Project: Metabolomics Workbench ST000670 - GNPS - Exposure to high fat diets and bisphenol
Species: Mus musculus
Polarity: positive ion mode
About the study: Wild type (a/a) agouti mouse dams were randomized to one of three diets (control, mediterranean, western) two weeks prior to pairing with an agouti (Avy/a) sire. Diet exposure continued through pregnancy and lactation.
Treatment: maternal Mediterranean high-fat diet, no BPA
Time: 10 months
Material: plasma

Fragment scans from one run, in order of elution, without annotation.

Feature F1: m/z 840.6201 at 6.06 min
50-100%: [782.5708]
15-50%: [840.6178]
0-15%: [184.0728 / 788.5438 / 789.0392 / 781.4834]

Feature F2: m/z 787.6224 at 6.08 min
50-100%: [784.5773 / 184.0733]
0-15%: [185.0762 / 186.0771 / 785.5825 / 646.4888 / 727.5637 / 729.5854 / 124.9991 / 647.4965 / 502.3286 / 744.4685]

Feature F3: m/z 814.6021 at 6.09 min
50-100%: [804.5523 / 756.5543]
15-50%: [621.4844 / 745.4766 / 184.0724]
0-15%: [599.5025 / 673.5211 / 502.3313 / 629.5435 / 146.9815 / 503.3333 / 806.5635 / 805.5522 / 465.2360]

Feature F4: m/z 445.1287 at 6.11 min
50-100%: [369.3513]
0-15%: [359.0311 / 147.1165 / 215.1940 / 161.1318 / 203.1283 / 163.1476 / 133.0995 / 161.1473 / 257.2345 / 315.2587 / 429.0945 / 69.0700 / 259.2504]

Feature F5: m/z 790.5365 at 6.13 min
50-100%: [756.5521 / 778.5366 / 732.5551]
15-50%: [369.3521 / 184.0726]
0-15%: [719.4604 / 595.4676 / 404.3886 / 790.5302 / 757.5523 / 573.4845 / 733.5460 / 727.5681 / 607.4717]

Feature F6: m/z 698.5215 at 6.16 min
50-100%: [681.4738]
15-50%: [119.0852]
0-15%: [369.3530 / 547.4026 / 413.3264 / 561.3807 / 656.1707]

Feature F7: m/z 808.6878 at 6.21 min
50-100%: [184.0737]
15-50%: [185.0766]
0-15%: [186.0781 / 805.9894 / 125.0000]

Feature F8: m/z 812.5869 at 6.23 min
50-100%: [812.5987 / 808.5799 / 184.0733]
0-15%: [185.0766 / 186.0782 / 627.5350 / 214.0842 / 629.5176 / 782.5607 / 809.5884 / 806.5739 / 807.5703 / 784.5703 / 783.5773]

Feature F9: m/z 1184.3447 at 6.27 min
50-100%: [184.0731 / 782.5677]
15-50%: [804.5561]
0-15%: [124.9994 / 496.3378 / 805.5550 / 526.3287 / 783.5721 / 478.3277 / 745.4751 / 185.0659 / 599.4949 / 184.9594 / 184.8631]

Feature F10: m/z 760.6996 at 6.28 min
50-100%: [184.0733]
15-50%: [185.0762 / 186.0778]
0-15%: [758.1414 / 124.9995 / 758.5633 / 86.0974]

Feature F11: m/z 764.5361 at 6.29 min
50-100%: [764.5295 / 623.5032 / 579.5344]
15-50%: [760.5753 / 184.0735]
0-15%: [185.0761 / 186.0776 / 124.9997 / 340.2849 / 327.2918 / 313.2735]

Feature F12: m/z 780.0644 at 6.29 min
50-100%: [623.5036 / 759.5701 / 764.5293 / 579.5336 / 184.0731 / 758.5712 / 760.5765]
15-50%: [721.4764 / 597.4870]
0-15%: [185.0771 / 575.5029 / 761.5814 / 146.9808 / 186.0760]

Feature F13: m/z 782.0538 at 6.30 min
50-100%: [184.0733]
0-15%: [780.0648 / 124.9999 / 184.9607 / 496.3392 / 185.0662 / 185.1667 / 86.0975 / 526.3279 / 184.8505 / 780.5522 / 184.8650 / 478.3291 / 759.5740]

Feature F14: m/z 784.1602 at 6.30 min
50-100%: [184.0733]
15-50%: [185.0762]
0-15%: [186.0777 / 782.5670 / 124.9996 / 782.0635 / 781.0625 / 86.0971]

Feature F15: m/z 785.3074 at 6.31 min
50-100%: [184.0737]
15-50%: [185.0764 / 186.0776]
0-15%: [783.5729 / 783.0643]

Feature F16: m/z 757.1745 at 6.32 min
50-100%: [184.0725]
0-15%: [185.0761 / 124.9998 / 754.1351 / 443.2572]

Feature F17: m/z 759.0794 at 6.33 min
50-100%: [184.0728]
15-50%: [185.0745]
0-15%: [124.9997 / 184.9595 / 756.1433 / 757.1415 / 86.0976 / 184.8630 / 496.3395 / 184.8508 / 186.1631 / 502.3285 / 166.0622 / 575.5029]

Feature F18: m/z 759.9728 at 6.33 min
50-100%: [184.0730]
15-50%: [185.0756]
0-15%: [124.9998 / 757.1425 / 184.9604 / 86.0975 / 186.0774 / 497.3423 / 184.8507 / 496.3395 / 184.8641]

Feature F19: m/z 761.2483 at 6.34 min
50-100%: [184.0735]
15-50%: [185.0764 / 186.0777]
0-15%: [759.5738 / 124.9995 / 759.1381 / 187.0799]

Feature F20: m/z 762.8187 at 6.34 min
50-100%: [184.0731]
15-50%: [185.0763 / 186.0776 / 760.5775]
0-15%: [187.0802 / 760.1387]

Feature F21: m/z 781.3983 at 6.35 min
50-100%: [762.5821]
15-50%: [184.0731]
0-15%: [722.4815 / 598.4907 / 758.5730 / 759.5745 / 186.0786 / 185.0759 / 761.5834 / 760.5750 / 721.4834 / 597.4855 / 576.5087 / 146.9813]

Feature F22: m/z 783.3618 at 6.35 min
50-100%: [184.0732]
15-50%: [185.0758]
0-15%: [781.0670 / 124.9998 / 781.5564 / 184.9601 / 86.0975 / 497.3443 / 496.3405]

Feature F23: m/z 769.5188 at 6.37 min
50-100%: [580.5393 / 579.5360]
0-15%: [758.5691 / 752.5531 / 184.0728 / 759.5726 / 327.2896 / 751.5469]

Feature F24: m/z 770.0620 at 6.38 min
50-100%: [580.5383]
15-50%: [581.5416]
0-15%: [579.5349 / 758.5709 / 759.5732 / 184.0727 / 752.5541 / 721.4774 / 753.5566 / 597.4857 / 722.4881 / 598.4910 / 575.5060 / 328.2942]

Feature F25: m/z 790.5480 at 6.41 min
50-100%: [790.5578 / 649.5196]
0-15%: [184.0726 / 782.5689 / 502.3289 / 605.5525]

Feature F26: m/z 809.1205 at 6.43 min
50-100%: [184.0734]
15-50%: [185.0759]
0-15%: [806.9942 / 124.9998 / 86.0974 / 805.9948 / 184.9609 / 522.3561 / 790.5536]

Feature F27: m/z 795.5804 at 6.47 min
50-100%: [579.5358]
15-50%: [784.5853]
0-15%: [778.5598 / 795.5831 / 791.5778 / 184.0729 / 785.5875 / 790.5768 / 747.4965 / 623.4994 / 650.5256 / 606.5548 / 782.5680 / 649.5200]

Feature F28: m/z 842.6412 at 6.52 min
50-100%: [784.5870]
15-50%: [842.6325 / 184.0731 / 746.5701]

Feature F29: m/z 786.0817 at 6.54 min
50-100%: [184.0735]
15-50%: [185.0765]
0-15%: [782.5695 / 186.0775 / 124.9999 / 784.0734 / 783.0740 / 86.0971]

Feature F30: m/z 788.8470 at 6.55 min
50-100%: [184.0730 / 786.5924]
15-50%: [785.5875 / 185.0759 / 186.0772]
0-15%: [187.0798 / 124.9995 / 786.0764 / 784.5880 / 729.4835]

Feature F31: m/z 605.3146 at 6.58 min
50-100%: [605.3161]
15-50%: [575.3069 / 149.0229]
0-15%: [391.2840 / 117.0095 / 167.0339 / 279.1609 / 191.0725 / 347.1793 / 121.0307 / 403.2384 / 291.1111 / 441.2929 / 209.0789]

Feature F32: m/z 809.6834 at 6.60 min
50-100%: [184.0734]
15-50%: [185.0759]
0-15%: [806.9969 / 124.9997 / 184.9607 / 772.5846 / 86.0975 / 497.3433 / 184.8504 / 496.3400 / 626.5229]

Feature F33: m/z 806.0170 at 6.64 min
50-100%: [792.5901 / 184.0727]
15-50%: [784.5839]
0-15%: [747.4925 / 623.4998 / 785.5867 / 734.5698 / 786.5913 / 651.5325 / 759.5754 / 601.5155 / 758.5743 / 783.5676 / 185.0765]

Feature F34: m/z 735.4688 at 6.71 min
50-100%: [184.0735]
15-50%: [185.0763]
0-15%: [733.2172 / 124.9998 / 86.0970]

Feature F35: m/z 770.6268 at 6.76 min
50-100%: [768.5912 / 184.0731]
15-50%: [760.5859 / 761.5889 / 762.5912]
0-15%: [185.0760 / 763.5966 / 186.0770 / 627.5376 / 629.5389 / 124.9994]

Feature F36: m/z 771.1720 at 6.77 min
50-100%: [760.5862 / 184.0730]
15-50%: [762.5939 / 761.5909]
0-15%: [763.5931 / 185.0763 / 723.4983 / 768.5902 / 599.4997 / 186.0778 / 764.5919 / 478.3320 / 577.5186 / 629.5499]

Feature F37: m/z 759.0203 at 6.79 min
50-100%: [184.0730]
0-15%: [185.0760 / 124.9988 / 700.5278 / 756.1404]

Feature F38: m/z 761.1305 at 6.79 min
50-100%: [184.0730]
15-50%: [185.0750]
0-15%: [124.9997 / 759.1493 / 184.9598 / 86.0974 / 758.1498 / 758.5699 / 184.8643 / 496.3389 / 759.5709 / 184.8507 / 166.0622 / 497.3425]

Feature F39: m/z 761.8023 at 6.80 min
50-100%: [184.0727]
15-50%: [185.0748 / 759.1508]
0-15%: [124.9997 / 184.9594 / 184.8634 / 497.3422 / 86.0974 / 184.8503 / 578.5188 / 496.3378 / 505.3468 / 186.0778]

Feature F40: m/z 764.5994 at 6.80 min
50-100%: [764.5980]
15-50%: [184.0731]
0-15%: [185.0760 / 186.0775 / 579.5344 / 187.0805 / 762.5912]

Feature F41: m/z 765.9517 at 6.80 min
50-100%: [763.5903 / 184.0725]
15-50%: [186.0774 / 579.5330 / 185.0764 / 625.5242]
0-15%: [187.0802 / 580.5316 / 188.0827 / 125.0000 / 763.7605]

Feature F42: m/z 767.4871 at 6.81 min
50-100%: [764.5971 / 765.6015]
15-50%: [184.0725 / 763.5928]
0-15%: [626.5204 / 625.5164 / 579.5328 / 580.5379 / 186.0762 / 185.0754 / 187.0810 / 763.6458 / 760.5840 / 581.5455]

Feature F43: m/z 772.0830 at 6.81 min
50-100%: [184.0729]
15-50%: [760.5846 / 761.5892 / 764.5952 / 767.5740 / 765.5962]
0-15%: [626.5239 / 763.5961 / 766.5786 / 762.5888 / 185.0751 / 723.4940 / 724.4933 / 625.5242]

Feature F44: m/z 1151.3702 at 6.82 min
50-100%: [794.6072]
15-50%: [184.0734]
0-15%: [760.5850 / 782.5696 / 761.5945 / 783.5706 / 508.3808 / 653.5450]

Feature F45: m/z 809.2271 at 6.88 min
50-100%: [184.0731]
15-50%: [786.5989]
0-15%: [750.5134 / 124.9995 / 626.5190 / 185.0757 / 524.3694 / 791.6447 / 603.5347 / 625.5135 / 749.5070]

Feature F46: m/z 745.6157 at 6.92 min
50-100%: [745.6147]
15-50%: [184.0727 / 604.5389]
0-15%: [185.0764 / 603.5302 / 125.0002 / 265.2537]

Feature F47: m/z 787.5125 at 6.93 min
50-100%: [184.0732]
15-50%: [185.0754 / 785.0838]
0-15%: [124.9998 / 184.9601 / 525.3743 / 86.0977 / 184.8648 / 184.8507 / 524.3710 / 748.5862 / 604.5378 / 503.3324]

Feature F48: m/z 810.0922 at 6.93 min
50-100%: [184.0734]
0-15%: [808.0059 / 124.9998 / 184.9610 / 524.3718 / 185.0681 / 787.6046 / 86.0976 / 184.8506 / 185.1670 / 184.8652 / 526.3298 / 810.1000 / 506.3607]

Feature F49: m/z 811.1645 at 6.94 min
50-100%: [184.0734]
15-50%: [185.0757]
0-15%: [809.0078 / 125.0000 / 184.9611 / 86.0977 / 808.0071 / 524.3716 / 184.8510 / 184.8649 / 525.3750 / 809.6296]

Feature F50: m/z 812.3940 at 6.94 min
50-100%: [184.0736]
15-50%: [185.0763]
0-15%: [186.0779 / 810.0066 / 124.9996]

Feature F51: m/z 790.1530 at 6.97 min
50-100%: [184.0732]
15-50%: [185.0760 / 186.0777]
0-15%: [187.0806 / 124.9994 / 788.6071]

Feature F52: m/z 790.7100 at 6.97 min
50-100%: [184.0732]
15-50%: [185.0764 / 186.0777]
0-15%: [187.0807 / 788.0894 / 628.5829]

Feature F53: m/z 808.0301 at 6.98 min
50-100%: [790.6142 / 184.0729]
15-50%: [787.6049 / 786.6021 / 749.5089]
0-15%: [625.5166 / 788.6066 / 185.0761 / 603.5351 / 186.0779 / 789.6097 / 146.9810 / 805.9858 / 628.5892]

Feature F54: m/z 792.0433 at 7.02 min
50-100%: [785.5886]
15-50%: [786.6010 / 651.5349 / 184.0729]
0-15%: [185.0754 / 186.0771 / 784.5807 / 787.6051 / 629.5861 / 607.5683 / 187.0799 / 774.5974 / 785.6957 / 733.5416]

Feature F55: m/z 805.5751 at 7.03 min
50-100%: [792.5838 / 502.3299 / 805.5684 / 791.6186 / 506.3606]
15-50%: [651.5320 / 603.5339 / 785.5879 / 184.0728 / 786.6022 / 765.4791]
0-15%: [503.3317 / 507.3647 / 664.2664]

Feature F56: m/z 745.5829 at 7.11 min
50-100%: [604.5394]
15-50%: [603.5355]
0-15%: [184.0728]

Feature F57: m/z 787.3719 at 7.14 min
50-100%: [184.0737]
15-50%: [185.0764]
0-15%: [785.0839 / 124.9998 / 264.2699]

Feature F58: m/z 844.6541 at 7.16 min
50-100%: [786.6027 / 837.6226]
15-50%: [184.0736]
0-15%: [185.0765 / 836.6194]

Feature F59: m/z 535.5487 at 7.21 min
50-100%: [265.2715 / 264.2680]
15-50%: [517.5167]
0-15%: [282.2796 / 283.2817 / 252.2682 / 253.2701 / 505.5198 / 533.8243 / 270.2777 / 271.2824 / 211.2094 / 264.8345]

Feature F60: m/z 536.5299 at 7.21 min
50-100%: [265.2712 / 264.2684 / 536.5303]
15-50%: [517.5181]
0-15%: [283.2825 / 266.2733 / 253.2702 / 505.5157 / 518.5182 / 282.2779 / 252.2683 / 254.2719 / 270.2798 / 284.2845]
